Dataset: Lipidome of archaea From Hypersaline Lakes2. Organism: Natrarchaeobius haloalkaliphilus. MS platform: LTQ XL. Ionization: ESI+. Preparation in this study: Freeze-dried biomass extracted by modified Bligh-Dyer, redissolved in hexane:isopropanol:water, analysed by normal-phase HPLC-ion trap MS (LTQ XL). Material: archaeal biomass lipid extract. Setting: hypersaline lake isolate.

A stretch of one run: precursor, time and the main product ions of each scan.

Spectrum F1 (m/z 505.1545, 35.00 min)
# ++++, >70%
384.3845, 392.7882
# +++, 30-70%
277.2117
# ++, 10-30%
133.1250, 221.2159, 229.7750, 251.7796, 313.2163, 319.9248, 341.9181, 364.0325, 385.4545, 495.8420, 496.5827

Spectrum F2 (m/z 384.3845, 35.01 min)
# ++++, >70%
221.2392, 243.2369
# +++, 30-70%
199.1064
# ++, 10-30%
155.1127, 177.1720, 199.9273, 265.2634, 287.2945, 339.3889, 340.2078
# +, <10%
178.0172, 340.8489

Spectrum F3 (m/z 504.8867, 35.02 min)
# ++++, >70%
384.4609, 392.9383
# ++, 10-30%
133.1373, 199.2286, 221.2612, 229.7352, 243.2897, 251.7739, 265.1302, 313.3317, 319.7758, 342.0161, 357.2760, 363.7619

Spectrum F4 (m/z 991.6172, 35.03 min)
# ++++, >70%
313.2545, 357.3514, 441.4562, 767.4593, 947.5949
# +++, 30-70%
221.2644, 265.3077, 309.1754, 353.3282, 485.3264, 529.4451, 573.5207, 661.4054, 903.7812

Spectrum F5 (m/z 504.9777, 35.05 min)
# ++++, >70%
384.4197, 392.9621
# +++, 30-70%
277.2321, 496.4767
# ++, 10-30%
177.1243, 207.8019, 249.1775, 273.8661, 313.2399, 319.9459, 342.0166, 357.2326, 363.9551
# +, <10%
482.8972

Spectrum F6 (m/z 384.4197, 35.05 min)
# ++++, >70%
199.1832, 221.1489, 243.2951
# +++, 30-70%
338.4118
# ++, 10-30%
199.8279, 221.8360, 339.3207
# +, <10%
266.9262, 309.1228, 310.2898, 341.7399

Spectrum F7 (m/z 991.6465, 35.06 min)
# ++++, >70%
265.1870, 353.2672, 357.4290, 397.3674, 767.4263
# +++, 30-70%
221.2017, 309.3680, 313.3075, 441.3414, 485.3474, 529.3365, 573.5009, 903.6766, 947.6135

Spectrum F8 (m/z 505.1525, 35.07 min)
# ++++, >70%
384.4529, 392.9664
# ++, 10-30%
133.1096, 199.2384, 207.8212, 221.1732, 243.2214, 313.3146, 319.9600, 341.8707, 357.2458, 363.9763, 483.0742, 496.5156

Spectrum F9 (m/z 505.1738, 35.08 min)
# ++++, >70%
384.2699, 392.9593
# +++, 30-70%
277.2058, 384.9929, 496.2041
# ++, 10-30%
133.1320, 177.0784, 221.1336, 243.2799, 249.1620, 341.9903, 357.2665, 363.9551, 497.1101

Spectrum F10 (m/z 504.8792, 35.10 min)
# ++++, >70%
384.4611
# +++, 30-70%
392.7700
# ++, 10-30%
133.1295, 177.0945, 221.2343, 229.7876, 243.2316, 251.7819, 313.2891, 319.8875, 341.9723, 363.9595, 393.4351, 496.5741

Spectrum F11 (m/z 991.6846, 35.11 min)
# ++++, >70%
309.3536, 353.2294, 357.3365, 767.5311, 947.7473
# +++, 30-70%
265.2309, 313.2359, 397.3257, 485.4266, 529.4186, 573.3704, 661.4352, 903.6531, 971.7101

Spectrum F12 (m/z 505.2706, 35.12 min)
# ++++, >70%
384.4693, 392.9315
# +++, 30-70%
277.1161, 496.6877
# ++, 10-30%
133.1646, 221.1042, 249.0791, 251.8570, 313.3645, 341.7831, 363.7518, 483.1212, 495.7780, 497.9992

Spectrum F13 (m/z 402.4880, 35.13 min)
# ++++, >70%
283.3511
# ++, 10-30%
296.3535
# +, <10%
385.2119

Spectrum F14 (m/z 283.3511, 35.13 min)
# ++++, >70%
95.1048, 135.1014
# +++, 30-70%
123.1244, 219.2623
# ++, 10-30%
81.0795

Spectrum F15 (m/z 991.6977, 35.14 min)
# ++++, >70%
357.3511, 767.6004
# +++, 30-70%
265.2457, 309.2084, 313.3305, 353.2466, 397.3441, 441.2655, 485.3794, 529.3303, 617.5118, 903.6396, 947.6904
# ++, 10-30%
221.1224

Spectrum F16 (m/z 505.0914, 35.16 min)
# ++++, >70%
384.4353
# +++, 30-70%
392.7788
# ++, 10-30%
133.1130, 177.0825, 199.1888, 221.2789, 243.2758, 251.8047, 313.3183, 319.9072, 341.9402, 496.5489
# +, <10%
265.1517, 483.1192

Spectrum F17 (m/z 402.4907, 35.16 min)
# ++++, >70%
385.2318
# +++, 30-70%
339.3934
# ++, 10-30%
356.2541, 358.4219, 373.3337, 383.1826, 384.3292
# +, <10%
308.2984, 341.2271, 354.2552, 355.2230, 357.2790, 386.4325, 400.4261

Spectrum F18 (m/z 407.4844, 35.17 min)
# ++++, >70%
360.3977
# ++, 10-30%
361.4074

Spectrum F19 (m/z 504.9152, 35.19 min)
# ++++, >70%
384.4005
# +++, 30-70%
392.7222
# ++, 10-30%
177.1736, 221.2789, 243.2485, 251.8692, 265.2435, 313.3636, 319.9006, 341.8329, 357.3029, 363.9774, 385.4285, 483.0264

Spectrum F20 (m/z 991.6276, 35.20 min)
# ++++, >70%
309.2766, 313.2963, 357.4338, 767.6130
# +++, 30-70%
265.2667, 353.4109, 397.3367, 441.3806, 485.4283, 529.4249, 903.5886, 947.4873, 948.7630, 971.6797

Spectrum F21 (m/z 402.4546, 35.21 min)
# ++++, >70%
385.0791
# ++, 10-30%
307.2003, 339.1661, 354.2662, 356.3455, 383.2425
# +, <10%
285.2681, 299.3121, 341.2076, 355.0797, 372.3458, 382.2342, 386.3206, 400.4835

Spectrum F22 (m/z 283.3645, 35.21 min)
# ++++, >70%
97.0799, 276.3256
# +++, 30-70%
111.0350, 124.0489, 241.2645, 246.3053

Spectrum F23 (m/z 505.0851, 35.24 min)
# ++++, >70%
392.9601
# ++, 10-30%
133.1341, 177.1976, 221.2591, 229.8123, 243.2355, 313.3481, 319.9128, 341.9129, 496.4607
# +, <10%
265.1668, 295.7588, 357.3480, 483.0825

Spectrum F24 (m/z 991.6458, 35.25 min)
# ++++, >70%
265.3156, 357.2616, 397.3508, 441.1960, 485.4434, 767.5454, 903.7178
# +++, 30-70%
221.2223, 353.1620, 529.3819, 617.4413, 947.8495, 948.7764, 971.5615

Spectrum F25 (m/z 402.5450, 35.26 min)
# ++++, >70%
283.3067
# +++, 30-70%
297.3273
# ++, 10-30%
284.3346
# +, <10%
296.3526

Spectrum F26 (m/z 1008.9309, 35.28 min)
# ++++, >70%
991.7625
# +++, 30-70%
992.6848
# ++, 10-30%
991.0879
# +, <10%
309.2825, 313.2619, 353.2130, 357.2969, 971.6392, 989.8035

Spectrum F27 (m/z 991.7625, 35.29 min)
# ++++, >70%
309.3054, 353.4307, 357.3751, 767.5939, 903.7023, 947.7004, 971.6626
# +++, 30-70%
265.2397, 397.2618, 441.3345, 485.3437, 529.3884, 573.4965, 617.3394

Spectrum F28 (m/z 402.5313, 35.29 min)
# ++++, >70%
283.2690
# ++, 10-30%
284.3102, 297.3160
# +, <10%
296.3282, 385.0750

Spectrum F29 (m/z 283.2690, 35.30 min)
# ++++, >70%
237.5485
# +++, 30-70%
69.2365, 79.1619, 153.2238, 207.3026
# ++, 10-30%
95.2927, 98.0509, 101.0411, 121.2642, 123.2942, 149.2243, 163.3200, 164.3134, 177.2753

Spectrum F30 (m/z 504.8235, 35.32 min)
# ++++, >70%
384.2999, 392.8985
# +++, 30-70%
384.9580
# ++, 10-30%
133.0815, 177.1576, 221.2050, 251.7310, 313.3549, 319.6931, 341.7765, 357.2192, 363.7825, 483.0065
# +, <10%
370.9265
